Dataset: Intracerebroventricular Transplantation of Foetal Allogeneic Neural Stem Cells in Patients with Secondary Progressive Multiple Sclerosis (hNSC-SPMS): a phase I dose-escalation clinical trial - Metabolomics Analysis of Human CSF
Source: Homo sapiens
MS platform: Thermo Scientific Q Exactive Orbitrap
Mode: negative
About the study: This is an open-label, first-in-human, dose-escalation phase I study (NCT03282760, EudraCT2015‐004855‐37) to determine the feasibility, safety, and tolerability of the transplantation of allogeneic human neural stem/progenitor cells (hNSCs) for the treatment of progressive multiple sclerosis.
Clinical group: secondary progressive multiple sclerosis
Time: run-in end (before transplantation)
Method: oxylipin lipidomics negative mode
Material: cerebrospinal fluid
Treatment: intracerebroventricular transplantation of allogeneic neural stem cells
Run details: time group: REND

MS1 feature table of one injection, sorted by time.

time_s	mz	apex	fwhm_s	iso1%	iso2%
333	343.0528	3.1e4	7	-	-
333	721.1295	1.1e5	2	63	96
333	740.1217	3.1e4	2	-	-
333	216.1237	2.5e4	16	-	-
333	150.9878	2.5e4	7	-	-
333	134.8935	2.3e4	5	-	-
333	565.0165	2.2e4	4	-	-
334	557.0598	2.4e5	3	43	61
334	739.0879	2.1e5	2	50	37
334	785.0926	1.3e5	2	55	45
334	387.0975	1.1e5	2	26	-
334	649.0356	8.5e4	2	56	-
334	755.1333	5.4e4	3	52	41
334	641.1075	4.2e4	4	62	-
334	627.0558	3.5e4	4	57	-
334	741.1216	2.6e4	2	65	-
334	589.0703	2.5e4	1	-	-
334	490.9964	3.1e5	2	41	26
334	734.0963	1.6e5	2	63	53
334	446.0853	1.3e5	3	-	-
334	611.1151	9.6e4	4	44	27
334	759.1150	6.2e4	2	68	-
334	457.3174	5.2e4	3	-	-
334	775.1840	4.9e4	3	61	48
334	775.1474	4.9e4	2	67	58
334	748.1473	4.2e4	3	47	49
334	163.0605	3.5e4	3	-	-
334	525.0786	3.5e4	3	-	-
334	584.0787	2.5e4	1	-	-
334	156.8939	3.4e4	16	-	-
335	473.3061	2.3e4	2	-	-
335	657.0472	8.6e4	3	60	36
335	474.1923	5.4e4	2	-	-
335	215.0923	2.3e4	6	-	-
335	464.2371	2.2e4	7	-	-
335	187.1333	2.1e4	15	-	-
335	269.2122	1.4e5	3	15	-
335	139.0059	1.2e5	2	-	-
335	509.0103	1.1e5	2	-	-
335	421.0301	8.3e4	2	-	-
335	451.0590	7.9e4	2	-	-
335	583.1188	7.8e4	2	-	-
335	429.1954	7.7e4	2	27	-
335	489.2781	7.6e4	3	-	-
335	515.0519	6.5e4	2	-	-
335	519.1034	5.2e4	2	-	-
335	143.0702	4.6e4	17	-	-
335	496.0672	4.3e4	1	-	-
335	241.1807	3.4e4	8	-	-
335	285.2073	2.9e4	2	-	-
335	269.2487	2.5e4	1	-	-
335	565.1088	2.5e4	1	-	-
335	313.2386	2.4e4	1	-	-
335	625.1305	2.3e4	3	-	-
335	666.5371	2.2e4	1	-	-
336	375.0246	2.7e5	3	28	17
336	573.0905	1.2e5	2	44	55
336	667.5335	9.7e4	2	39	-
336	627.1469	8.5e4	1	-	-
336	511.0075	2.7e4	3	-	-
336	585.1170	2.7e4	1	-	-
336	473.2824	1.6e5	7	-	-
336	407.2651	9.7e4	2	-	-
336	302.9850	7.6e4	2	-	-
336	505.1501	6.8e4	2	-	-
336	143.0451	5.0e4	17	-	-
336	199.1334	4.3e4	8	-	-
336	473.1599	3.8e4	2	-	-
336	112.9843	3.0e5	7	-	-
336	303.2332	2.1e5	2	-	-
336	271.2279	7.0e4	2	-	-
336	345.0319	4.5e4	2	-	-
337	525.1114	1.8e5	4	-	-
337	253.2171	1.4e5	3	-	-
337	585.5114	1.1e5	3	-	-
337	339.0021	2.7e5	3	-	-
337	120.8255	2.3e5	3	-	-
337	115.4046	2.2e5	2	-	-
337	208.9756	1.9e5	2	-	-
337	653.0878	1.9e5	2	-	-
337	323.2204	1.2e5	4	-	-
337	120.9417	9.8e4	3	-	-
337	375.0591	9.5e4	2	-	-
337	120.9595	9.2e4	3	-	-
337	549.1310	2.6e5	4	56	-
337	431.1224	2.5e5	2	43	-
337	643.0859	2.0e5	2	-	-
337	579.1800	1.3e5	4	-	-
337	301.0055	1.2e5	2	-	-
337	461.8412	1.1e5	3	-	-
337	338.9888	8.2e4	2	-	-
338	393.0704	2.2e5	3	-	-
338	639.1276	2.0e5	3	-	-
338	355.0334	1.6e5	2	-	-
338	560.1487	1.2e5	2	-	-
338	241.2171	9.3e4	3	-	-
338	633.0570	2.8e5	2	-	-
338	566.1632	2.2e5	3	48	-
338	281.0157	2.1e5	3	-	-
338	461.3963	2.1e5	1	-	-
338	529.1037	1.7e5	3	-	-
338	526.1084	1.4e5	3	-	-
338	265.1479	9.4e4	2	-	-
338	121.0574	7.1e4	2	-	-
338	505.9296	2.2e5	4	-	-
338	134.8934	1.0e5	4	-	-
339	525.0781	1.2e5	1	-	-
339	449.0442	1.7e5	4	-	-
339	513.1137	1.1e5	2	-	-
339	377.0034	6.4e4	2	-	-
339	570.0879	6.4e4	2	-	-
339	191.0189	4.3e4	2	-	-
340	367.2641	7.4e4	2	-	-
341	509.0107	2.1e5	1	-	-
341	734.0956	1.0e5	2	-	-
341	312.1721	8.5e4	3	-	-
341	378.2762	7.4e4	6	-	-
341	422.1906	5.4e4	4	-	-
341	117.9274	4.9e4	3	-	-
341	131.0701	3.5e4	3	-	-
341	164.8183	3.0e5	1	-	-
341	672.1480	2.7e5	3	-	-
341	313.6547	2.3e5	2	-	-
341	581.0494	2.2e5	2	54	-
341	165.2602	2.1e5	2	-	-
341	285.0650	1.8e5	3	-	-
341	136.0466	1.6e5	2	-	-
341	167.0191	1.6e5	4	-	-
341	717.1061	1.6e5	2	58	63
341	211.0458	1.5e5	2	-	-
341	210.0658	1.5e5	2	-	-
341	243.0532	1.2e5	2	-	-
341	490.9980	1.1e5	2	-	-
341	283.0858	1.1e5	2	-	-
341	241.0387	9.1e4	2	-	-
341	238.6728	9.0e4	2	-	-
341	301.0411	8.9e4	2	-	-
341	169.0336	8.7e4	2	-	-
341	227.0218	6.5e4	2	-	-
341	211.0633	6.5e4	2	-	-
341	747.1183	6.0e4	3	-	-
341	223.3753	5.8e4	3	-	-
341	418.9590	5.6e4	2	-	-
341	300.0433	3.1e5	2	-	-
341	133.0678	8.3e4	2	-	-
341	118.9611	3.4e4	2	-	-
342	315.0575	2.2e5	3	-	-
342	499.3646	9.7e4	3	-	-
342	674.1489	9.0e4	3	-	-
342	697.1704	6.2e4	2	-	-
342	673.1492	9.9e4	3	-	-
342	745.1180	1.2e5	3	57	-
342	157.0973	3.0e4	3	-	-
343	293.1799	3.0e4	2	-	-
343	433.0294	2.9e4	4	-	-
343	191.0190	2.8e4	4	-	-
343	411.1584	2.7e4	2	-	-
343	375.0246	2.1e4	3	-	-
344	521.1370	2.0e5	2	39	21
344	431.0328	1.3e5	4	-	-
344	795.1480	2.4e5	2	70	80
344	613.0762	1.5e5	2	51	35
344	785.0544	1.3e5	3	67	83
344	162.8926	2.9e4	3	-	-
344	751.0771	2.9e4	3	-	-
345	659.0273	2.6e5	2	54	42
345	656.0695	4.8e4	2	-	-
345	449.3121	3.0e4	4	-	-
345	143.0703	2.5e4	2	-	-
345	732.0676	3.0e5	5	-	-
345	669.1209	1.5e5	2	56	-
345	734.0653	1.2e5	5	-	-
345	642.0153	3.6e4	3	-	-
345	643.0142	2.7e4	3	-	-
345	151.0867	2.6e4	2	-	-
345	121.0394	1.8e5	3	-	-
345	597.0806	1.4e5	2	59	42
345	195.0769	2.9e4	3	-	-
345	124.0504	2.7e4	3	-	-
345	117.0445	2.4e4	3	-	-
345	204.1137	2.1e4	2	-	-
345	139.0865	2.1e4	3	-	-
346	589.0702	1.2e5	2	-	-
346	772.1174	8.5e4	2	63	-
346	685.1139	7.2e4	2	-	-
346	219.0883	2.4e4	3	-	-
346	701.1659	2.9e5	3	62	36
346	696.1472	1.9e5	2	57	44
346	423.0095	1.6e5	2	33	-
346	539.0927	1.5e5	2	41	23
346	347.0113	1.5e5	3	-	-
346	304.9644	1.3e5	2	-	-
346	695.1661	1.1e5	2	-	-
346	699.1487	1.1e5	3	52	-
346	771.1164	1.0e5	2	-	-
346	644.1055	7.4e4	5	44	-
346	711.1662	5.7e4	3	66	46
346	682.1498	4.8e4	3	-	-
346	274.9718	4.5e4	2	-	-
346	393.0170	4.4e4	2	-	-
346	453.0373	4.0e4	3	-	-
346	683.1482	3.4e4	3	-	-
346	232.9243	3.3e4	2	-	-
346	184.0972	2.1e4	2	-	-
346	465.0565	1.3e5	3	33	-
346	571.1109	1.0e5	3	45	60
346	710.1657	6.8e4	3	-	-
346	681.1511	6.3e4	2	-	-
346	735.0638	5.5e4	5	-	-
346	414.9974	4.1e4	4	-	-
346	680.1548	3.2e4	2	-	-
346	216.1237	2.3e4	5	-	-
346	198.1131	2.3e4	3	-	-
346	184.0508	2.2e4	3	-	-
347	733.0655	2.3e5	5	-	-
347	317.0715	8.1e4	3	-	-
347	746.1684	7.9e4	2	58	-
347	463.0956	6.7e4	1	-	-
347	164.8205	6.5e4	3	-	-
347	477.3431	5.4e4	2	-	-
347	415.0923	5.0e4	2	-	-
347	715.1815	4.9e4	2	-	-
347	301.0057	3.9e4	2	-	-
347	118.9612	2.8e4	2	-	-
347	702.0746	2.4e4	4	-	-
347	210.0659	6.9e4	5	-	-
347	773.2050	6.6e4	3	54	-
347	662.1349	5.6e4	3	-	-
347	389.0582	4.5e4	3	-	-
347	300.0439	3.6e4	6	-	-
347	179.0454	2.4e4	7	-	-
347	183.1132	2.4e4	4	-	-
347	323.2206	3.9e4	2	-	-
347	169.0337	3.4e4	4	-	-
347	136.0467	2.8e4	3	-	-
347	299.0510	2.7e4	4	-	-
347	593.4799	2.7e4	5	-	-
347	171.0767	2.2e4	4	-	-
348	165.2608	1.5e5	1	-	-
348	164.8179	1.2e5	2	-	-
348	491.9987	6.7e4	5	-	-
348	211.0458	6.1e4	2	-	-
348	391.0914	3.8e4	2	-	-
348	150.9878	3.2e4	5	-	-
348	376.0424	2.1e4	3	-	-
348	734.0952	1.4e5	2	58	48
348	643.1058	1.3e5	5	-	-
348	761.1319	4.4e4	2	-	-
348	587.5080	4.0e4	2	-	-
348	757.1157	3.8e4	2	-	-
348	756.1169	3.8e4	3	-	-
348	491.3594	3.2e4	8	-	-
348	100.9979	2.6e4	4	-	-
348	255.2329	2.9e5	2	17	-
348	367.2855	1.3e5	4	32	-
348	403.3065	1.3e5	2	-	-
348	357.0140	1.0e5	3	24	-
348	283.2643	8.0e4	2	-	-
348	281.2487	6.1e4	2	-	-
348	613.5422	5.1e4	2	-	-
348	595.4942	3.0e4	2	-	-
348	196.0721	2.9e4	1	-	-
348	217.0726	2.2e4	4	-	-
349	447.0642	1.1e5	4	41	35
349	141.0295	2.1e4	2	-	-
349	667.1419	2.0e5	2	61	-
349	685.1519	1.9e5	2	68	52
349	725.1243	3.8e4	2	-	-
349	285.0651	3.4e4	7	-	-
349	795.1678	2.1e5	2	52	30
349	794.1700	1.8e5	2	-	-
349	490.9970	1.7e5	5	-	-
349	721.1274	1.3e5	1	46	75
349	227.0217	6.1e4	4	-	-
349	283.0860	5.5e4	6	-	-
349	492.9948	5.1e4	4	-	-
349	733.1195	2.3e4	2	-	-
350	797.1271	2.6e5	3	56	69
350	793.1696	2.1e5	2	-	-
350	715.1262	2.0e5	3	71	16
350	761.1508	1.7e5	2	67	51
350	243.0532	5.3e4	3	-	-
350	206.9965	3.3e4	3	-	-
350	625.1489	2.4e5	2	60	43
350	579.0701	2.1e5	3	50	26
350	655.0672	1.0e5	3	59	47
350	581.1054	8.6e4	2	48	-
350	565.0158	5.4e4	4	48	-
350	463.0594	3.5e4	3	-	-
350	160.0143	2.2e4	3	-	-
350	222.6789	5.8e4	3	-	-
350	238.6718	5.0e4	1	-	-
350	143.0703	2.9e4	4	-	-
350	149.1984	2.2e4	2	-	-
351	657.1590	2.2e5	14	46	15
351	223.3755	7.0e4	2	-	-
351	239.4440	5.3e4	2	-	-
351	713.0549	5.4e4	3	-	-
351	168.0364	2.3e4	2	-	-
351	714.0560	4.0e4	3	56	-
351	609.1537	2.3e4	2	-	-
352	654.0876	1.9e5	5	-	-
352	171.0303	3.0e4	8	-	-
352	779.1163	2.1e5	3	-	-
353	781.1150	1.9e5	3	56	32
353	780.1170	1.7e5	2	-	-
353	141.0295	2.6e4	2	-	-
353	127.0865	2.6e4	4	-	-
353	283.2643	7.7e4	6	-	-
353	579.1617	3.0e4	2	-	-
353	198.0415	2.3e4	2	-	-
354	752.1945	9.5e4	2	61	44
354	773.2060	6.3e4	4	75	53
354	771.1881	2.5e4	3	-	-
354	492.0909	2.2e4	2	-	-
354	653.0870	3.2e5	5	-	-
354	719.1497	2.1e5	4	64	76
354	655.0876	1.4e5	5	43	25
354	563.1295	8.1e4	2	51	26
354	713.1472	3.2e4	5	-	-
354	595.6340	3.1e4	2	-	-
354	769.1901	2.5e4	2	-	-
354	667.1421	1.1e5	2	60	40
354	767.2087	5.6e4	3	-	-
354	766.2091	4.9e4	2	-	-
354	727.1097	3.7e4	7	71	-
354	127.0389	2.7e4	2	-	-
355	165.2614	2.1e4	4	-	-
355	449.3128	7.1e4	4	-	-
355	391.0737	2.5e4	13	-	-
356	182.0353	2.1e4	4	-	-
356	157.0861	2.4e4	25	-	-
357	491.3595	7.6e4	5	-	-
358	563.4683	1.3e5	2	39	-
358	618.4776	6.5e4	4	33	-
358	767.5320	3.4e4	3	-	-
358	741.5167	2.5e4	2	-	-
359	492.3622	2.7e4	4	-	-
359	129.0320	4.5e4	10	-	-
359	781.5478	4.1e4	2	-	-
359	159.0191	2.1e4	9	-	-
359	795.5634	4.6e4	3	-	-
359	769.5475	4.0e4	3	-	-
359	473.4000	3.7e4	2	-	-
359	141.0296	2.2e4	21	-	-
360	201.0665	2.1e4	2	-	-
360	208.0973	2.1e4	10	-	-
361	224.1288	2.3e4	10	-	-
361	205.0613	2.1e4	10	-	-
362	161.0585	2.3e4	9	-	-
362	226.0731	2.1e4	9	-	-
362	185.0713	2.1e4	6	-	-
362	463.2342	2.1e4	3	-	-
363	114.0184	2.1e4	4	-	-
364	151.0614	2.2e4	6	-	-
365	202.1079	2.3e4	12	-	-
365	214.1084	2.2e4	12	-	-
366	140.0817	2.9e4	26	-	-
366	265.1559	2.1e4	7	-	-
366	242.0554	2.3e4	6	-	-
366	251.1401	2.3e4	20	-	-
367	141.0547	2.1e4	7	-	-
367	210.1243	2.3e4	31	-	-
368	267.1353	2.1e4	12	-	-
368	129.0320	4.2e4	7	-	-
369	186.0414	2.2e4	15	-	-
371	160.0700	2.2e4	4	-	-
371	187.0506	2.1e4	26	-	-
372	119.0432	2.3e4	20	-	-
374	215.0094	2.3e4	11	-	-
375	196.1085	2.3e4	32	-	-
376	229.0728	2.2e4	34	-	-
377	254.1046	2.2e4	22	-	-
378	193.0725	2.3e4	3	-	-
379	223.0729	2.3e4	8	-	-
379	201.0664	2.2e4	15	-	-
379	215.0570	2.2e4	6	-	-
379	208.0974	2.1e4	20	-	-
379	180.0561	2.1e4	20	-	-
379	108.0078	2.1e4	18	-	-
379	129.0320	5.2e4	18	-	-
379	143.0478	2.2e4	36	-	-
379	156.0194	2.2e4	23	-	-
379	117.0081	2.1e4	6	-	-
380	159.0191	2.3e4	33	-	-
380	163.0697	2.2e4	39	-	-
381	186.0414	2.2e4	19	-	-
381	179.0454	2.5e4	31	-	-
381	189.0411	2.2e4	19	-	-
381	177.0410	2.2e4	4	-	-
381	134.0111	2.2e4	33	-	-
381	226.1194	2.1e4	11	-	-
383	375.0246	5.2e4	3	-	-
383	673.0989	2.7e4	2	-	-
383	447.0642	2.8e4	10	-	-
384	114.0085	2.4e4	49	-	-
385	224.0315	5.9e4	6	-	-
385	176.0710	2.1e4	10	-	-
386	265.1559	2.2e4	12	-	-
386	267.1352	2.2e4	5	-	-
